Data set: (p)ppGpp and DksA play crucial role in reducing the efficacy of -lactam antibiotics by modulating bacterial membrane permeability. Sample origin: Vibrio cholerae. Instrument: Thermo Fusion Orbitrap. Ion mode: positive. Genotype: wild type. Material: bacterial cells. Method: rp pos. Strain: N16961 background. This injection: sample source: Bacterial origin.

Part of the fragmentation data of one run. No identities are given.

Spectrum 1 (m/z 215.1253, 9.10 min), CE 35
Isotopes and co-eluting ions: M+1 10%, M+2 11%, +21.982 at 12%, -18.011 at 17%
55.0544 (4)
57.0702 (5)
67.0546 (9)
69.0702 (5)
81.0702 (12)
95.0858 (9)
109.0045 (4)
118.9636 (5)
127.1123 (6)
215.1264 (100)

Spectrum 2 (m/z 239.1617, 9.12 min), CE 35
80.9483 (18)
81.0701 (12)
95.0860 (16)
107.0859 (13)
109.1016 (16)
123.0445 (16)
123.0809 (37)
137.0603 (20)
221.1545 (20)
239.1629 (100)

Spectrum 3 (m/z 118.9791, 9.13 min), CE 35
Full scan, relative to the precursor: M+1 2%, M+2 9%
69.0702 (84)
72.0448 (100)
72.0810 (94)
91.0548 (78)

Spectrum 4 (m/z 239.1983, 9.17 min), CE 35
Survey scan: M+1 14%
57.0702 (7)
67.0546 (6)
73.0473 (7)
95.0858 (6)
107.0857 (10)
109.1017 (8)
137.0601 (10)
151.0767 (6)
180.8743 (5)
239.1993 (100)

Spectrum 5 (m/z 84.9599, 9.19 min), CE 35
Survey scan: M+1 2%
51.9697 (98)
54.9101 (87)
55.6640 (100)
57.6177 (95)
70.8488 (98)

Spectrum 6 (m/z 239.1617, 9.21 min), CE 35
50.0247 (9)
57.0028 (9)
66.0399 (10)
67.0546 (10)
81.0703 (16)
107.0859 (12)
111.8871 (10)
193.1221 (10)
227.7995 (10)
239.1629 (100)

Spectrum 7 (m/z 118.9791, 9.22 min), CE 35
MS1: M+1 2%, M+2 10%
59.0494 (67)
72.0448 (100)
87.0810 (87)
89.8985 (68)

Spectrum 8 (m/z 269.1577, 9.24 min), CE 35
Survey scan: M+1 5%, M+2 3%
55.0545 (50)
57.0702 (89)
69.0703 (78)
81.0703 (100)
88.9609 (44)
95.0860 (85)
121.1018 (49)
125.1152 (45)
182.0224 (58)
269.1545 (53)

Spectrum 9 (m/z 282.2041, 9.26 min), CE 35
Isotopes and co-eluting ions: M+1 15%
250.1789 (100)
282.2056 (32)

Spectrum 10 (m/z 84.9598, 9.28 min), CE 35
52.1842 (72)
53.1095 (98)
54.0499 (77)
56.9540 (71)
63.8739 (97)
64.4616 (100)
73.7681 (93)
74.0049 (79)

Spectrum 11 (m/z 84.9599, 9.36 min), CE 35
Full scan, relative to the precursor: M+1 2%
50.1939 (92)
52.3585 (92)
54.4388 (81)
54.5768 (90)
54.6368 (80)
58.1949 (83)
64.4604 (100)
67.2867 (84)
68.1252 (89)
75.3307 (82)

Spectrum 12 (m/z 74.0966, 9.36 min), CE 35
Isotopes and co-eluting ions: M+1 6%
54.4572 (3)
57.7951 (3)
64.6303 (3)
64.8000 (3)
74.0969 (100)

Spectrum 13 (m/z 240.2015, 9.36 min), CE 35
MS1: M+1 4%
59.9209 (53)
80.9481 (62)
95.0859 (100)
95.1119 (52)
109.1015 (64)
163.7964 (53)
191.1012 (51)
194.1625 (59)
207.8871 (55)
240.2027 (83)

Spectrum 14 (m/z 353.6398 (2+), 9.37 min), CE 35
137.0240 (100)
138.0273 (6)
141.1029 (11)
192.0663 (7)
233.0931 (9)
277.1195 (15)
285.6328 (28)
286.1344 (9)
353.6411 (60)
570.2587 (9)

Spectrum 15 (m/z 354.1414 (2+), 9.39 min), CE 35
137.0241 (100)
138.0273 (8)
141.1030 (12)
192.0663 (9)
233.0931 (9)
277.1197 (13)
285.6329 (23)
286.1346 (7)
354.1429 (23)
570.2583 (7)

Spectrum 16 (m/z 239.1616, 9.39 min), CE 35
57.0702 (18)
67.0548 (10)
95.0862 (15)
109.1017 (14)
123.0815 (10)
151.1127 (13)
175.9715 (11)
193.1595 (19)
221.1544 (19)
239.1631 (100)

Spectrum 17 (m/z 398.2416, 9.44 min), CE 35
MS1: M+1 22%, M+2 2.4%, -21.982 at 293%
398.2435 (100)

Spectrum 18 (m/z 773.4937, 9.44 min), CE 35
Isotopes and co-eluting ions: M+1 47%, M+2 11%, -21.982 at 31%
398.2436 (100)

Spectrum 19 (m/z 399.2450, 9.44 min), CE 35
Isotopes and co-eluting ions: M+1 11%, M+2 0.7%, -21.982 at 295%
398.2435 (27)
399.2467 (100)

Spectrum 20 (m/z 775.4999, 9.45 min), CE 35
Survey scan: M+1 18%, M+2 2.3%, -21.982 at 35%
398.2433 (68)
399.2466 (100)
400.2494 (45)

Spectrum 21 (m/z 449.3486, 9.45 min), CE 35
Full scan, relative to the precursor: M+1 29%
74.0970 (100)
376.2613 (8)
449.3509 (6)

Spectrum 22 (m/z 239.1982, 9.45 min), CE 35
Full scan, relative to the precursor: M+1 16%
57.0701 (31)
89.0600 (10)
91.8773 (10)
119.0859 (14)
123.0445 (14)
196.8592 (12)
225.0613 (17)
237.1970 (12)
239.1992 (100)

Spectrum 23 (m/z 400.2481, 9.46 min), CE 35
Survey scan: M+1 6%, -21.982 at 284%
399.2466 (58)
400.2494 (100)
400.7192 (1)

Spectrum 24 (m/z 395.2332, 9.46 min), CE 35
210.1329 (4)
275.1766 (6)
293.2066 (3)
294.1904 (4)
302.1877 (10)
303.1911 (8)
304.1938 (5)
377.2646 (71)
378.2674 (100)
395.2349 (69)

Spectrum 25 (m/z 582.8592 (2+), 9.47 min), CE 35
302.1877 (2)
395.2349 (100)
395.7364 (33)
404.2402 (6)
414.2083 (4)
582.8619 (5)

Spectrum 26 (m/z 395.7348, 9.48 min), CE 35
57.0703 (8)
275.1768 (4)
294.2093 (2)
302.1879 (6)
303.1912 (3)
304.1937 (4)
377.2643 (4)
378.2674 (100)
379.2699 (12)
395.7365 (33)

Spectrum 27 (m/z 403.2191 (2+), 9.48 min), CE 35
73.0473 (9)
237.0800 (9)
285.0114 (11)
302.1875 (24)
355.0714 (20)
376.2616 (14)
403.2209 (100)
430.1808 (52)
431.1832 (13)
448.1903 (11)

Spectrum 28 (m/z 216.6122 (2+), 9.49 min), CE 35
55.0546 (15)
57.0703 (20)
59.0495 (25)
69.0703 (100)
71.0859 (15)
80.9481 (6)
85.1016 (11)
89.0600 (9)
111.1174 (54)
135.0809 (17)

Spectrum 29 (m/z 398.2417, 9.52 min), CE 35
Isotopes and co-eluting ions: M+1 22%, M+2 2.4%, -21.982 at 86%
398.2433 (100)

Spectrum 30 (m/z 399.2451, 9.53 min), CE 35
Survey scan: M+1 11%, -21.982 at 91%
398.2432 (28)
399.2466 (100)

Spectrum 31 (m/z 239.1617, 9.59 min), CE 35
50.9117 (10)
57.0702 (17)
95.0859 (14)
109.1017 (12)
114.9083 (12)
132.0392 (11)
165.1280 (27)
169.0645 (11)
239.1630 (100)

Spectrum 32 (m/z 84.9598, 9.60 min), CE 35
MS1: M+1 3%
52.2929 (84)
58.7175 (90)
59.3074 (100)
62.3903 (94)
64.6648 (94)
77.3393 (83)

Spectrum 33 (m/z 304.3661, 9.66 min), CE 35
58.0657 (30)
91.0549 (100)
212.2385 (32)

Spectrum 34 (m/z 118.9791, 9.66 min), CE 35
59.9495 (42)
72.0812 (100)
82.0261 (46)
87.0808 (53)
91.0546 (78)

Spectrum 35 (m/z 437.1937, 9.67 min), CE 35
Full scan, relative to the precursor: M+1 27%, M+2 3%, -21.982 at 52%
303.1221 (1)
437.1956 (100)

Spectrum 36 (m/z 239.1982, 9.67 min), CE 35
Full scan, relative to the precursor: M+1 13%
50.9298 (7)
57.0702 (6)
67.0546 (7)
74.0309 (6)
81.0703 (6)
93.0702 (7)
95.0859 (7)
119.0860 (6)
179.1070 (12)
239.1992 (100)

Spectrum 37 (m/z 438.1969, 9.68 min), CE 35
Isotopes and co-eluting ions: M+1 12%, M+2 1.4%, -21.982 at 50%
303.1215 (1)
438.1990 (100)

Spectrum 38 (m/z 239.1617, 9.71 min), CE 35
57.0703 (7)
67.0546 (7)
80.9481 (9)
81.0704 (10)
93.0703 (12)
105.0702 (8)
109.1014 (8)
119.0857 (10)
193.1593 (17)
239.1628 (100)

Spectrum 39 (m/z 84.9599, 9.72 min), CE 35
59.2132 (90)
67.9408 (82)
72.1356 (100)
72.3020 (86)
79.2825 (90)

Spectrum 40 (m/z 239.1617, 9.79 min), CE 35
57.0702 (9)
93.0706 (10)
95.0859 (10)
105.0705 (9)
109.0651 (7)
119.0859 (10)
193.1588 (8)
206.0713 (6)
239.1631 (100)

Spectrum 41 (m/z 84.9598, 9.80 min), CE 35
66.8232 (92)
69.9202 (100)
81.1638 (93)

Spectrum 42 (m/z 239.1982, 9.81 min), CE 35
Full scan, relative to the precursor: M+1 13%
81.0703 (7)
93.0704 (8)
107.0859 (6)
109.1016 (5)
119.0860 (5)
133.1018 (5)
137.0965 (7)
193.7740 (4)
225.0613 (5)
239.1992 (100)

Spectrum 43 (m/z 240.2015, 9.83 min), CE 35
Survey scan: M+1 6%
57.0702 (59)
71.0859 (42)
101.1200 (34)
105.8980 (39)
120.0262 (34)
176.9693 (34)
177.8591 (41)
229.9095 (36)
240.2029 (100)

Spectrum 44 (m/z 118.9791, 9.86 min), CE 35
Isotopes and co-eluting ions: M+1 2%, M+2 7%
59.0495 (57)
72.0447 (68)
72.0810 (100)
115.0707 (55)

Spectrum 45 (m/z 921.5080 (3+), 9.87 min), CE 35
86.0968 (56)
102.0553 (26)
160.0431 (23)
289.0864 (70)
374.1758 (27)
402.1703 (92)
403.1743 (18)
473.2083 (100)
474.2110 (17)
586.2938 (29)

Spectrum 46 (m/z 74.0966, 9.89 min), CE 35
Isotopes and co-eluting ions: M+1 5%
52.4308 (3)
61.7212 (3)
63.9868 (3)
69.2996 (3)
74.0969 (100)

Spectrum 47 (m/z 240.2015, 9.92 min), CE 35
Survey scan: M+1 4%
57.0701 (54)
58.0654 (89)
80.9483 (53)
89.9472 (32)
109.1013 (35)
110.1048 (49)
137.0965 (70)
138.0998 (55)
141.1406 (32)
240.2022 (100)

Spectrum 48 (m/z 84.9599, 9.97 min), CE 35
57.6048 (83)
58.5524 (93)
59.1889 (100)
64.1484 (85)
66.7922 (92)
77.4854 (81)

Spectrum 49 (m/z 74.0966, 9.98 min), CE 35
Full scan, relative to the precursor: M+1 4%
54.2872 (2)
59.2881 (2)
61.3852 (3)
62.0028 (3)
68.1938 (3)
74.0969 (100)

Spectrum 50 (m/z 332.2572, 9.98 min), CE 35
58.0657 (32)
91.0549 (100)
240.2699 (37)

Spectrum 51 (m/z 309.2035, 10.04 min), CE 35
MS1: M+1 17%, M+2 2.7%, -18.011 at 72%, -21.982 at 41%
57.0703 (5)
72.0447 (6)
79.0831 (4)
80.9481 (4)
82.0317 (4)
84.9601 (15)
119.0860 (4)
161.0960 (5)
268.9951 (5)
309.2048 (100)

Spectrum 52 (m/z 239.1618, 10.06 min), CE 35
67.0547 (10)
80.9485 (12)
81.0703 (12)
93.0701 (12)
95.0860 (10)
108.1435 (9)
109.1018 (12)
111.0417 (9)
137.0967 (10)
239.1627 (100)

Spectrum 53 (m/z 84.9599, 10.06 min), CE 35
58.5950 (90)
59.1357 (85)
67.3935 (95)
71.7173 (76)
71.8069 (100)
73.0083 (79)

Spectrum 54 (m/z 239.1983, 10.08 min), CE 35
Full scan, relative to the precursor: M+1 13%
61.9705 (4)
65.8823 (5)
80.9483 (4)
81.0703 (6)
91.0544 (6)
95.0858 (7)
107.0861 (5)
119.0860 (13)
125.0965 (9)
239.1992 (100)

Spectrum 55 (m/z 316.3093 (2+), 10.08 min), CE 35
58.0656 (69)
140.1440 (32)
316.3105 (28)
377.3408 (4)
394.3671 (4)
433.4034 (4)
436.4140 (6)
450.4301 (10)
492.4772 (100)
493.4802 (29)

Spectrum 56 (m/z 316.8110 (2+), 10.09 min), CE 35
58.0656 (77)
140.1441 (33)
316.8121 (14)
377.3406 (4)
433.4034 (4)
436.4141 (6)
450.4299 (9)
492.4772 (100)
493.4803 (35)
494.4835 (5)

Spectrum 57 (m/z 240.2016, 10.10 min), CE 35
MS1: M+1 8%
52.9080 (31)
63.9935 (33)
240.2024 (100)

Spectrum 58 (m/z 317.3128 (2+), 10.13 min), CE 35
58.0655 (86)
59.0689 (9)
140.1440 (32)
141.1474 (9)
145.0352 (8)
317.3133 (10)
451.4341 (9)
492.4771 (39)
493.4801 (100)
494.4831 (17)

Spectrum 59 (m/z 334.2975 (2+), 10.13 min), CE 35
58.0655 (66)
74.0966 (6)
91.0545 (7)
140.1440 (30)
302.1732 (8)
316.3103 (77)
316.8121 (43)
450.4303 (7)
492.4771 (100)
493.4805 (26)

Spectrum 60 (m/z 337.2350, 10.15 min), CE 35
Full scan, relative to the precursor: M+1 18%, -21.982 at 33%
81.0701 (4)
123.0568 (3)
218.9057 (4)
308.9007 (7)
337.2366 (100)

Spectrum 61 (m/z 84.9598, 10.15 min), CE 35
56.1146 (78)
63.4979 (82)
70.4420 (83)
74.5660 (79)
76.6692 (100)

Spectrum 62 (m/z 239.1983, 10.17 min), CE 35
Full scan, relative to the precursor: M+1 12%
57.0703 (7)
81.0704 (7)
91.0548 (11)
95.0861 (7)
109.1017 (6)
119.0862 (8)
147.8378 (7)
239.1995 (100)

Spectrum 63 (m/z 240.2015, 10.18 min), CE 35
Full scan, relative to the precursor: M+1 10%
56.9598 (44)
148.1113 (50)
240.2025 (100)

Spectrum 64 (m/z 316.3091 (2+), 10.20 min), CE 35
58.0656 (68)
140.1440 (30)
316.3101 (23)
377.3405 (5)
394.3664 (5)
433.4042 (5)
436.4143 (6)
450.4300 (9)
492.4772 (100)
493.4803 (26)

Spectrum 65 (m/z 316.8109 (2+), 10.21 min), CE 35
58.0655 (80)
140.1441 (30)
145.0354 (16)
176.9851 (10)
285.1920 (14)
316.8124 (11)
450.4323 (8)
492.4770 (100)
493.4800 (34)
494.4840 (5)

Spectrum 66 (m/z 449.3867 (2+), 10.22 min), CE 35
58.0656 (43)
140.1439 (15)
173.5359 (12)
184.0585 (7)
316.3106 (100)
316.8117 (39)
389.1089 (19)
403.1258 (12)
492.4771 (79)
493.4809 (17)

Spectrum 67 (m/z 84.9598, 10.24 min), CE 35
61.7778 (100)
62.8699 (91)
64.7697 (92)

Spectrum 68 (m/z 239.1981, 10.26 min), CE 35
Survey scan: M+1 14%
62.9401 (5)
67.0546 (5)
81.0702 (13)
95.0859 (7)
109.1016 (13)
119.0860 (9)
128.0921 (5)
196.2400 (4)
218.9495 (5)
239.1993 (100)

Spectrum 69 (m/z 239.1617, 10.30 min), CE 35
81.0704 (18)
87.9181 (8)
95.0859 (13)
103.9152 (8)
105.0339 (9)
109.1018 (9)
145.0614 (8)
193.0307 (9)
239.1629 (100)

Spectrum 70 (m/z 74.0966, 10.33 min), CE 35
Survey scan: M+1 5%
69.9462 (2)
74.0969 (100)

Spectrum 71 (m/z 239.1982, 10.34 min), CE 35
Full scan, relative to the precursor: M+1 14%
57.0700 (5)
64.0676 (5)
67.0546 (6)
81.0703 (6)
95.0861 (7)
106.0458 (4)
183.1180 (4)
196.9133 (6)
239.1992 (100)

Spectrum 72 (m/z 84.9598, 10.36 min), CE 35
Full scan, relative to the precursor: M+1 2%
54.5773 (91)
67.1053 (100)
69.9140 (95)
74.2350 (96)

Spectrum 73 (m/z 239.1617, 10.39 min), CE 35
57.0701 (17)
67.0545 (13)
69.0702 (13)
69.0836 (9)
74.9241 (9)
93.0700 (14)
95.0859 (13)
109.1017 (9)
130.8568 (8)
239.1628 (100)

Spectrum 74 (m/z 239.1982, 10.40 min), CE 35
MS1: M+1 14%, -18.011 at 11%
51.9443 (4)
57.0702 (6)
67.0546 (6)
81.0703 (8)
84.9544 (4)
85.0287 (4)
93.0703 (4)
95.0860 (6)
216.0460 (6)
239.1993 (100)

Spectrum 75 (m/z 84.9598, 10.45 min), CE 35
51.9902 (91)
54.6075 (88)
55.1302 (95)
59.8078 (100)
63.9794 (89)
67.3211 (99)
71.4342 (89)
81.1481 (91)

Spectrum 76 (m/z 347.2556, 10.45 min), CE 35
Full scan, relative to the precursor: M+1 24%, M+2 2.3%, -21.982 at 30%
97.1077 (8)
147.0601 (9)
268.0923 (8)
347.2575 (100)

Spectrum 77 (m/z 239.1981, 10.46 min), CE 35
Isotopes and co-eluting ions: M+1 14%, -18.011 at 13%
52.9840 (5)
67.0546 (10)
70.0843 (5)
79.9335 (5)
91.0546 (5)
93.8867 (5)
151.1125 (5)
175.7820 (6)
239.1992 (100)

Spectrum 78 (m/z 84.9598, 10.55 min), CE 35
56.6858 (94)
56.9652 (100)
62.7806 (87)
67.6140 (89)
70.3360 (82)
73.1818 (94)
73.7402 (83)
75.1006 (84)

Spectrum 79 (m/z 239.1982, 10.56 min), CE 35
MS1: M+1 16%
67.0545 (9)
81.0702 (8)
95.0858 (8)
105.8683 (5)
113.0603 (6)
166.2055 (5)
196.7749 (5)
239.1992 (100)

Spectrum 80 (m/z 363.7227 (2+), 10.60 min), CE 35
73.0289 (12)
136.9317 (22)
154.9424 (17)
192.9581 (14)
210.9688 (25)
293.1799 (10)
429.1733 (48)
430.1762 (12)
447.1839 (100)
448.1874 (23)

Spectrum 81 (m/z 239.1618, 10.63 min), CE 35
57.0702 (12)
65.9138 (12)
69.0701 (12)
81.0703 (21)
113.0601 (32)
239.1629 (100)

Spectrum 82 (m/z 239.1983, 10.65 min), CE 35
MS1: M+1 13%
57.0702 (10)
81.0703 (13)
113.0602 (16)
164.8742 (6)
183.0934 (7)
239.1994 (100)

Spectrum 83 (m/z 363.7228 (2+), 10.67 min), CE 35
136.9318 (24)
154.9424 (18)
192.9581 (13)
197.9849 (9)
210.9688 (22)
293.1799 (9)
429.1733 (52)
430.1769 (10)
447.1839 (100)
448.1874 (18)

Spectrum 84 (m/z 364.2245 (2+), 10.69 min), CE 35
136.9318 (23)
154.9424 (19)
172.9530 (8)
192.9582 (14)
210.9688 (23)
293.1802 (10)
429.1734 (52)
430.1768 (10)
447.1840 (100)
448.1876 (20)

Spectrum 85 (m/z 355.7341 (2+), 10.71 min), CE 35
57.0701 (49)
71.0858 (40)
107.0707 (48)
156.9753 (41)
182.0076 (66)
200.0173 (41)
431.2072 (100)
432.2078 (40)
667.4219 (72)
668.4228 (38)

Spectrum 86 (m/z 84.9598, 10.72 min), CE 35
50.5383 (67)
57.3379 (78)
57.9407 (71)
63.8970 (78)
64.5910 (67)
66.2724 (100)
73.9661 (68)

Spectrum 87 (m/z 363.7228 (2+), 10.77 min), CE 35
136.9318 (26)
154.9424 (20)
192.9581 (12)
210.9688 (22)
293.1802 (9)
429.1734 (53)
430.1769 (10)
447.1840 (100)
448.1876 (19)
461.2001 (9)

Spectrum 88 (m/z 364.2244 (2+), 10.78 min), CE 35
136.9318 (25)
154.9424 (17)
192.9582 (14)
210.9687 (22)
293.1801 (9)
429.1733 (52)
430.1767 (10)
447.1840 (100)
448.1875 (21)
461.1994 (9)

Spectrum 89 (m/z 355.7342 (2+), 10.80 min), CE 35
57.0701 (51)
71.0858 (24)
156.9753 (49)
182.0069 (33)
194.9911 (25)
295.2129 (29)
310.3123 (37)
431.2060 (100)
667.4224 (68)
668.4255 (34)

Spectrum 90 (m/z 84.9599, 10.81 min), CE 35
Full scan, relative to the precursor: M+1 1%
54.6136 (93)
64.2632 (89)
67.5824 (95)
72.9800 (97)
73.4186 (100)
78.5395 (79)
80.4323 (95)
81.1643 (97)

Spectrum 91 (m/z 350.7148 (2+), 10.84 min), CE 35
136.9318 (64)
154.9424 (53)
172.9531 (21)
192.9579 (22)
210.9688 (49)
403.1576 (19)
421.1686 (82)
429.1729 (51)
447.1838 (100)
657.3853 (42)

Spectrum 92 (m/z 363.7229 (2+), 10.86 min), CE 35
136.9318 (21)
154.9424 (16)
192.9581 (14)
210.9688 (20)
293.1805 (8)
429.1735 (50)
430.1776 (9)
447.1841 (100)
448.1877 (20)
461.2004 (9)

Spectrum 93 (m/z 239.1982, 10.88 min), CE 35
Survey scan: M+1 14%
67.0522 (7)
95.0860 (8)
140.0284 (8)
239.1992 (100)

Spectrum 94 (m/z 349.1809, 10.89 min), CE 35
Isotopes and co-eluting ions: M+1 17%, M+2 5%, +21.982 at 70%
71.0027 (28)
71.0858 (40)
74.0967 (38)
117.0778 (31)
130.9795 (37)
132.9955 (45)
176.9852 (100)
212.0900 (32)
317.1428 (36)
349.1824 (91)

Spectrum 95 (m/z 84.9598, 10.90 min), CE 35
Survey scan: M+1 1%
52.1242 (95)
54.5325 (86)
70.6642 (100)
78.5689 (95)

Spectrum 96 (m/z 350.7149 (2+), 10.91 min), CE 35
136.9318 (98)
154.9424 (64)
172.9531 (27)
192.9580 (31)
210.9688 (65)
403.1581 (30)
421.1684 (100)
429.1729 (41)
447.1834 (94)
657.3842 (62)

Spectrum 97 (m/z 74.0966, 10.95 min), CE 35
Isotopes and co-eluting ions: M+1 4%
50.4851 (2)
55.0545 (4)
60.5526 (2)
67.4591 (2)
74.0969 (100)

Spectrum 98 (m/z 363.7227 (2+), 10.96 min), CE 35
89.0600 (10)
136.9319 (24)
154.9422 (18)
192.9583 (14)
210.9688 (24)
233.0797 (9)
293.1799 (10)
429.1734 (50)
447.1838 (100)
448.1874 (18)

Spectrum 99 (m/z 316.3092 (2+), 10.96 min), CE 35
58.0655 (100)
140.1441 (30)
284.2958 (7)
316.3105 (21)
394.3672 (13)
450.4297 (31)
451.4336 (8)
492.4771 (92)
493.4801 (27)
518.4930 (22)

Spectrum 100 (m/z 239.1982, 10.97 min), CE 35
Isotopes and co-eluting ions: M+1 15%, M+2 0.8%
80.0307 (6)
95.0858 (8)
188.8681 (6)
239.1992 (100)

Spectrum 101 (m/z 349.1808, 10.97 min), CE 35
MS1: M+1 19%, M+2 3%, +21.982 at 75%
53.0487 (38)
54.9453 (36)
57.0702 (51)
74.0968 (47)
130.9800 (34)
159.8776 (32)
176.9850 (100)
266.9247 (38)
317.1410 (42)
349.1831 (72)

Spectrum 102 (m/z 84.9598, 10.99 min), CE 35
52.0458 (93)
55.0650 (97)
57.5106 (88)
59.5561 (88)
72.6359 (100)
82.3060 (94)

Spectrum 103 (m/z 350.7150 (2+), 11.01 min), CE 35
136.9319 (78)
154.9422 (58)
172.9529 (32)
182.0135 (29)
192.9580 (33)
210.9686 (61)
421.1677 (99)
429.1734 (51)
447.1838 (100)
657.3823 (53)

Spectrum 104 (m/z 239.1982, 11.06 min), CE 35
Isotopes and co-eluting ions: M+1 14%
55.0546 (9)
77.0774 (8)
81.0701 (10)
123.0376 (8)
130.1159 (8)
174.0421 (7)
179.9805 (8)
194.2080 (8)
202.0755 (8)
239.1995 (100)

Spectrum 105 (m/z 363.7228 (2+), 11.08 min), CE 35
136.9318 (25)
154.9424 (23)
192.9582 (15)
197.9847 (14)
210.9688 (25)
429.1735 (58)
430.1765 (10)
447.1842 (100)
448.1875 (19)
475.2151 (15)

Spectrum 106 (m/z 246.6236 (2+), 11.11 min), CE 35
57.0701 (90)
61.9387 (87)
70.4943 (87)
71.0858 (100)
75.9162 (97)
80.6823 (92)
88.4836 (94)
95.8222 (95)
126.1586 (87)
288.7980 (88)

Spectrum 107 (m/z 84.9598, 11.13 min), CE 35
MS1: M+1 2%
50.0148 (74)
56.9651 (87)
65.9908 (100)
81.9095 (91)

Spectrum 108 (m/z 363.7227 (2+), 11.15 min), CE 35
89.0602 (36)
133.0865 (12)
136.9318 (32)
154.9424 (24)
192.9580 (18)
210.9688 (28)
429.1732 (50)
447.1841 (100)
448.1873 (19)
475.2141 (14)

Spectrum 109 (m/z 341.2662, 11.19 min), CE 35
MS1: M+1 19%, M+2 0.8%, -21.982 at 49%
57.0701 (2)
58.0654 (5)
69.0702 (2)
70.0735 (1)
83.9976 (1)
99.9181 (1)
170.1907 (1)
171.8569 (1)
341.2679 (100)

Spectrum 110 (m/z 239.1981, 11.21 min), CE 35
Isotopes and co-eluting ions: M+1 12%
117.7253 (7)
119.0498 (6)
131.3555 (7)
173.5499 (12)
225.3195 (7)
239.1994 (100)

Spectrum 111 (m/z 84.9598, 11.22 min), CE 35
61.6170 (100)
66.7047 (97)
75.2486 (93)

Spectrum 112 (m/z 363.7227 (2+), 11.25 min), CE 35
136.9317 (25)
154.9424 (20)
192.9582 (15)
197.9843 (8)
210.9687 (24)
293.1796 (9)
429.1732 (55)
430.1768 (11)
447.1839 (100)
448.1873 (18)

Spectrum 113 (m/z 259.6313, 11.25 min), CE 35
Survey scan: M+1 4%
101.0601 (77)
133.1014 (57)
136.9315 (100)
149.0968 (58)
154.9422 (81)
172.9530 (50)
175.1128 (60)
185.0304 (55)
215.0412 (71)
245.0515 (54)

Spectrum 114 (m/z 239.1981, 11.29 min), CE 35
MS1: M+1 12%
89.0601 (12)
125.8407 (7)
139.9127 (7)
182.9905 (6)
239.1990 (100)

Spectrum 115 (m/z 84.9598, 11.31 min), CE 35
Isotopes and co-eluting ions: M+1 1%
64.4055 (100)
65.3584 (81)
74.3797 (85)

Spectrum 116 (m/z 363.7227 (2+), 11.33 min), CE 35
136.9317 (21)
154.9423 (15)
192.9582 (13)
210.9687 (19)
293.1797 (9)
429.1733 (50)
430.1770 (10)
447.1839 (100)
448.1871 (20)
461.1983 (8)

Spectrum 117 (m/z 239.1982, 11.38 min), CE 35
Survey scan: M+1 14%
58.9932 (6)
81.0704 (7)
89.0602 (9)
104.0489 (7)
172.8625 (7)
239.1990 (100)

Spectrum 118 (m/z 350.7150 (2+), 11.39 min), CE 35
136.9317 (80)
154.9423 (71)
172.9529 (26)
192.9583 (33)
210.9688 (58)
421.1687 (38)
431.1873 (22)
449.1998 (100)
657.3831 (54)
658.3856 (26)
